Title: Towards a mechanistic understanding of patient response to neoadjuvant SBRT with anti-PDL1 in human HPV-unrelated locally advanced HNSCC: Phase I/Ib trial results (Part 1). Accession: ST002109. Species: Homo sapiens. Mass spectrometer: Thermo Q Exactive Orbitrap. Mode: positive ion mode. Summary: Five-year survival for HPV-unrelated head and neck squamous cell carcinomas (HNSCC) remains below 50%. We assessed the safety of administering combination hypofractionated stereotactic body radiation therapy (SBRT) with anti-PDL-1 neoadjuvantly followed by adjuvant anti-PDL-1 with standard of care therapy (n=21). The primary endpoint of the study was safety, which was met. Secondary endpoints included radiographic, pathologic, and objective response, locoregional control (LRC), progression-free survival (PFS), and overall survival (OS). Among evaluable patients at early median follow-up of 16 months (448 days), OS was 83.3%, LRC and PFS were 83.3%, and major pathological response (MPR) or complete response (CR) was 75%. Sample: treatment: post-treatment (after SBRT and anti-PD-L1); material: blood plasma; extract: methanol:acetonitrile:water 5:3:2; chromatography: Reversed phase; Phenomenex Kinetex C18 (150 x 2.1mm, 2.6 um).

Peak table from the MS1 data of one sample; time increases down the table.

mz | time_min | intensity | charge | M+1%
169.122 | 1.88 | 2.7e5 | - | -
312.216 | 1.88 | 2.4e5 | - | -
465.269 | 1.88 | 2.3e5 | - | -
130.086 | 1.88 | 2.2e5 | - | -
143.034 | 1.88 | 2.0e5 | - | -
133.101 | 1.88 | 1.8e5 | - | -
273.092 | 1.88 | 1.7e5 | - | -
482.324 | 1.88 | 1.6e5 | - | -
216.905 | 1.88 | 1.4e5 | - | -
141.091 | 1.88 | 1.4e5 | - | -
630.192 | 1.88 | 1.4e5 | - | -
556.173 | 1.88 | 1.3e5 | - | -
195.088 | 1.88 | 1.3e5 | - | -
211.133 | 1.88 | 9.5e4 | - | -
299.149 | 1.88 | 7.5e4 | - | -
102.067 | 1.88 | 3.6e5 | - | -
209.117 | 1.88 | 3.0e5 | - | -
315.143 | 1.88 | 2.8e5 | - | -
227.128 | 1.88 | 2.6e5 | - | -
167.107 | 1.88 | 2.6e5 | - | -
90.056 | 1.88 | 1.9e5 | - | -
330.084 | 1.88 | 1.9e5 | - | -
372.101 | 1.88 | 1.9e5 | - | -
304.175 | 1.88 | 1.8e5 | - | -
309.205 | 1.88 | 1.7e5 | - | -
279.159 | 1.88 | 1.7e5 | - | -
759.635 | 1.88 | 1.4e5 | - | -
103.051 | 1.88 | 1.2e5 | - | -
328.220 | 1.88 | 1.2e5 | - | -
371.110 | 1.88 | 1.1e5 | - | -
201.112 | 1.88 | 9.6e4 | - | -
95.061 | 1.88 | 9.2e4 | - | -
176.070 | 1.88 | 7.0e4 | - | -
73.048 | 1.88 | 5.9e4 | - | -
185.059 | 1.89 | 1.7e5 | - | -
345.227 | 1.89 | 3.7e5 | 1 | 21
98.985 | 1.89 | 3.3e5 | - | -
115.087 | 1.89 | 2.3e5 | - | -
82.639 | 1.89 | 2.0e5 | - | -
326.209 | 1.89 | 2.0e5 | - | -
83.486 | 1.89 | 1.9e5 | - | -
113.071 | 1.89 | 1.8e5 | - | -
303.180 | 1.89 | 1.4e5 | - | -
146.060 | 1.89 | 1.3e5 | - | -
185.096 | 1.89 | 1.2e5 | - | -
199.169 | 1.89 | 1.2e5 | - | -
87.045 | 1.89 | 1.2e5 | - | -
358.258 | 1.89 | 1.1e5 | - | -
264.180 | 1.89 | 1.0e5 | - | -
239.127 | 1.89 | 9.8e4 | - | -
99.045 | 1.89 | 9.7e4 | - | -
207.102 | 1.89 | 9.5e4 | - | -
149.045 | 1.89 | 8.4e4 | - | -
89.060 | 1.89 | 8.2e4 | - | -
195.101 | 1.89 | 8.1e4 | - | -
173.078 | 1.89 | 6.5e4 | - | -
97.992 | 1.89 | 6.2e4 | - | -
119.090 | 1.89 | 4.9e4 | - | -
367.209 | 1.90 | 2.2e5 | - | -
247.154 | 1.90 | 2.2e5 | - | -
140.011 | 1.90 | 2.2e5 | - | -
127.112 | 1.90 | 2.0e5 | - | -
555.176 | 1.90 | 1.8e5 | - | -
510.355 | 1.90 | 1.8e5 | - | -
291.195 | 1.90 | 1.7e5 | - | -
550.386 | 1.90 | 1.6e5 | - | -
301.164 | 1.90 | 1.5e5 | - | -
292.065 | 1.90 | 1.5e5 | - | -
107.071 | 1.90 | 1.4e5 | - | -
690.561 | 1.90 | 1.4e5 | - | -
83.081 | 1.90 | 1.3e5 | - | -
279.033 | 1.90 | 1.3e5 | - | -
338.232 | 1.90 | 1.3e5 | - | -
231.101 | 1.90 | 1.3e5 | - | -
269.136 | 1.90 | 1.2e5 | - | -
123.040 | 1.90 | 1.2e5 | - | -
398.193 | 1.90 | 1.1e5 | - | -
274.183 | 1.90 | 9.9e4 | - | -
129.070 | 1.90 | 9.7e4 | - | -
127.075 | 1.90 | 8.7e4 | - | -
322.186 | 1.90 | 8.3e4 | - | -
269.100 | 1.90 | 6.6e4 | - | -
219.174 | 1.90 | 6.5e4 | - | -
241.143 | 1.90 | 6.2e4 | - | -
167.998 | 1.90 | 6.1e4 | - | -
390.285 | 1.90 | 1.3e5 | - | -
287.148 | 1.90 | 1.1e5 | - | -
109.023 | 1.90 | 6.9e4 | - | -
195.138 | 1.90 | 6.7e4 | - | -
113.035 | 1.90 | 6.4e4 | - | -
382.271 | 1.90 | 5.8e4 | - | -
156.991 | 1.91 | 1.8e5 | - | -
585.270 | 1.91 | 1.3e5 | - | -
196.017 | 1.91 | 8.5e4 | - | -
508.188 | 1.91 | 8.3e4 | - | -
158.986 | 1.91 | 7.7e4 | - | -
90.526 | 1.91 | 7.3e4 | - | -
366.248 | 1.91 | 7.0e4 | - | -
90.508 | 1.91 | 6.7e4 | - | -
122.060 | 1.91 | 6.2e4 | - | -
